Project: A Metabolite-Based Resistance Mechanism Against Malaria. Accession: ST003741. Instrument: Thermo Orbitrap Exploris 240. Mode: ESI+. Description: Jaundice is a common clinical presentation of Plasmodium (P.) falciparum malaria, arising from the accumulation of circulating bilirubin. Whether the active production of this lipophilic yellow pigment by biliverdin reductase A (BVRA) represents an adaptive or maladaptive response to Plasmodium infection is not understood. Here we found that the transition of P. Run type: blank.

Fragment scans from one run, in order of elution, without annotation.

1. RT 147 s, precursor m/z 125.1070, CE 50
peak_mz, abundance
49.4599, 16
64.4741, 13
70.2260, 14
82.1979, 14
84.6083, 15
112.4172, 17
125.1072, 100

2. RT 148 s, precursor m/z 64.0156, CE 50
peak_mz, abundance
45.2225, 92
46.7587, 96
47.4816, 100

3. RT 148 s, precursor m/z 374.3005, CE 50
peak_mz, abundance
50.4680, 89
54.8968, 100
67.5996, 94
69.1121, 99
69.5357, 87
89.5003, 87
169.1113, 92
348.3201, 98

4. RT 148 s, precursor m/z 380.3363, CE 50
peak_mz, abundance
77.0430, 82
89.0598, 94
89.9423, 100
126.1507, 90

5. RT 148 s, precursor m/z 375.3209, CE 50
peak_mz, abundance
60.9243, 100
90.0451, 84
205.0938, 84
229.1266, 77

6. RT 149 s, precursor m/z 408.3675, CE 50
peak_mz, abundance
53.4328, 82
92.0994, 91
158.4582, 100
204.4982, 91
328.2924, 100

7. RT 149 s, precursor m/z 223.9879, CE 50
peak_mz, abundance
55.5784, 92
58.7437, 78
64.2804, 100
180.9023, 87

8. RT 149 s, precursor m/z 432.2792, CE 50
peak_mz, abundance
55.1207, 91
89.0600, 95
108.1687, 84
118.3660, 100
165.8987, 84

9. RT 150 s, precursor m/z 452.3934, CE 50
peak_mz, abundance
56.9444, 69
80.9372, 54
89.0599, 100
94.1054, 65
189.9843, 56
363.6501, 60
427.1891, 51

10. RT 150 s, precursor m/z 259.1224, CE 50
peak_mz, abundance
83.8475, 29
121.1669, 25
125.5510, 29
167.0731, 100
191.9429, 31
259.1196, 32

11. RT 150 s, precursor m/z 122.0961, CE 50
peak_mz, abundance
40.8130, 6
73.2755, 6
77.3091, 8
122.0964, 100

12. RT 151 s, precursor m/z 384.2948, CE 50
peak_mz, abundance
77.1298, 91
78.7222, 94
93.2074, 89
98.3686, 90
121.8117, 100
242.8970, 86

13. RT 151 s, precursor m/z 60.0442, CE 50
peak_mz, abundance
42.0337, 1
43.0177, 29
60.0443, 100

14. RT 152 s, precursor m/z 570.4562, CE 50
peak_mz, abundance
73.8966, 94
77.0455, 85
80.6336, 82
114.6087, 85
155.3364, 100
229.5557, 83

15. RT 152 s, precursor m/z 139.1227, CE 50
peak_mz, abundance
92.1102, 15
121.0398, 46
139.1229, 100

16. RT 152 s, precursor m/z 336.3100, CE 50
peak_mz, abundance
75.6623, 96
260.5175, 100

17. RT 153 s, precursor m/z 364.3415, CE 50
peak_mz, abundance
84.9419, 98
91.9409, 100
235.1225, 88
322.8934, 92

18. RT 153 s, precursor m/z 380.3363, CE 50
peak_mz, abundance
53.8341, 100
54.0866, 96
63.5568, 98

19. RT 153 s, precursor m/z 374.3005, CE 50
peak_mz, abundance
63.0682, 100
97.0324, 78
308.9037, 90
365.3684, 78

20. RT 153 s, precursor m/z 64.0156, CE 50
peak_mz, abundance
40.9466, 93
43.3259, 100
58.1021, 96

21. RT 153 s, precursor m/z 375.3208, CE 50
peak_mz, abundance
73.9435, 100
98.9135, 97

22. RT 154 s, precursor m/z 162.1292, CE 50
peak_mz, abundance
52.5092, 47
67.8271, 48
68.8100, 50
72.0807, 71
103.6562, 50
162.1295, 100

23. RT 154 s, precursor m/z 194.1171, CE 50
peak_mz, abundance
50.9914, 17
58.0650, 33
107.0490, 32
135.0443, 100
194.1178, 74

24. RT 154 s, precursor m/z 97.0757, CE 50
peak_mz, abundance
97.0397, 15
97.0759, 100

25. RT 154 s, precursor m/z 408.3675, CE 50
peak_mz, abundance
54.3505, 100
57.6275, 88
78.4774, 74
81.8991, 82
128.5154, 87
323.4670, 86

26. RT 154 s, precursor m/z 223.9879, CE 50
peak_mz, abundance
51.3518, 75
105.7555, 93
114.9488, 100

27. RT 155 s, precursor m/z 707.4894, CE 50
peak_mz, abundance
94.6978, 100
138.7165, 88
238.9068, 86
246.7237, 83
481.2915, 79

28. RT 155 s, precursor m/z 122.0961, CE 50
peak_mz, abundance
55.9890, 5
94.3651, 6
101.5348, 5
122.0964, 100

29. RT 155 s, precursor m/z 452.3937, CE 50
peak_mz, abundance
53.5145, 84
56.9912, 87
76.1560, 89
89.0599, 93
96.3686, 100
99.8748, 94
122.3276, 87
143.4841, 86
160.3524, 81
199.6373, 80

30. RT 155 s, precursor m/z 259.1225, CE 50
peak_mz, abundance
50.3589, 19
75.0320, 21
93.7649, 19
167.0730, 100
228.4295, 22
259.1233, 34

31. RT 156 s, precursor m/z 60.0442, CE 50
peak_mz, abundance
42.0337, 1
43.0178, 31
60.0443, 100

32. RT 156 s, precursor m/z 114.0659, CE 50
peak_mz, abundance
44.0494, 85
114.0662, 100

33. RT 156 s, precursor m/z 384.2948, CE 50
peak_mz, abundance
59.0490, 100
61.5182, 63
61.9372, 79
99.5494, 68
125.8503, 63
228.4377, 77

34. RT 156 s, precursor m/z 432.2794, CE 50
peak_mz, abundance
87.1218, 76
103.9775, 81
201.3150, 88
247.4312, 80
253.6395, 96
309.2237, 77
340.4941, 100

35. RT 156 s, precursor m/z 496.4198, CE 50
peak_mz, abundance
54.3932, 91
69.5899, 100
91.0940, 85
94.9555, 93
126.4219, 100
174.9031, 90
463.5983, 98

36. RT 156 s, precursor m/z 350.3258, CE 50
peak_mz, abundance
147.1051, 100

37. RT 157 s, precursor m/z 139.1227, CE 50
peak_mz, abundance
56.9426, 12
69.1032, 11
92.1100, 21
121.0396, 28
139.1229, 100

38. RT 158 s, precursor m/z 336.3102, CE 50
peak_mz, abundance
75.8094, 99
94.1266, 87
213.2941, 96
219.0474, 91
228.4240, 100

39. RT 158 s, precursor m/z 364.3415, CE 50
peak_mz, abundance
56.1233, 80
67.6603, 77
87.0982, 78
97.2782, 79
100.0013, 78
123.6494, 80
130.8326, 83
228.4269, 100

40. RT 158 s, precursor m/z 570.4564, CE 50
peak_mz, abundance
64.6705, 89
153.3307, 98
467.9866, 100

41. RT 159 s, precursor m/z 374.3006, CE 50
peak_mz, abundance
82.4227, 90
83.9990, 94
91.5881, 92
142.5945, 93
169.3476, 91
328.4406, 100

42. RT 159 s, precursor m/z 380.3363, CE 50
peak_mz, abundance
83.3227, 94
168.5522, 90
178.5902, 96
314.3771, 78
378.6870, 100

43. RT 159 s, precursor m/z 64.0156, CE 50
peak_mz, abundance
45.1169, 100
46.8385, 99

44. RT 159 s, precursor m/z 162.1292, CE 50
peak_mz, abundance
44.0497, 29
72.0807, 49
76.9675, 24
100.1120, 44
162.1291, 100

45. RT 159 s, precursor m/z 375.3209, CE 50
peak_mz, abundance
51.3438, 94
62.1361, 86
173.5442, 89
192.7552, 100
205.9167, 96
283.8010, 99

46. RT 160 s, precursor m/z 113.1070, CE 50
peak_mz, abundance
69.1649, 9
113.1073, 100

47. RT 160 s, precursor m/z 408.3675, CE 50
peak_mz, abundance
55.3571, 93
55.6730, 83
89.0597, 89
93.0435, 100
107.0834, 78
110.7389, 81
146.5696, 78
184.4917, 79

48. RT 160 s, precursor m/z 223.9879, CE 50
peak_mz, abundance
53.3968, 96
63.6121, 93
67.1811, 95
67.2798, 98
76.1570, 89
96.1177, 97
98.4837, 100
104.5782, 92
126.2098, 94
191.1968, 89
191.9377, 88

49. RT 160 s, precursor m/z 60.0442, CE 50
peak_mz, abundance
42.0337, 1
43.0178, 31
60.0443, 100

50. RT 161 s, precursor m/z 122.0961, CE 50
peak_mz, abundance
42.0598, 5
86.0913, 6
122.0961, 100

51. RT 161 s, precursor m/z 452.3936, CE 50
peak_mz, abundance
53.0648, 49
62.5070, 45
76.5861, 44
83.5201, 61
89.0596, 100
94.5798, 49
118.1031, 45
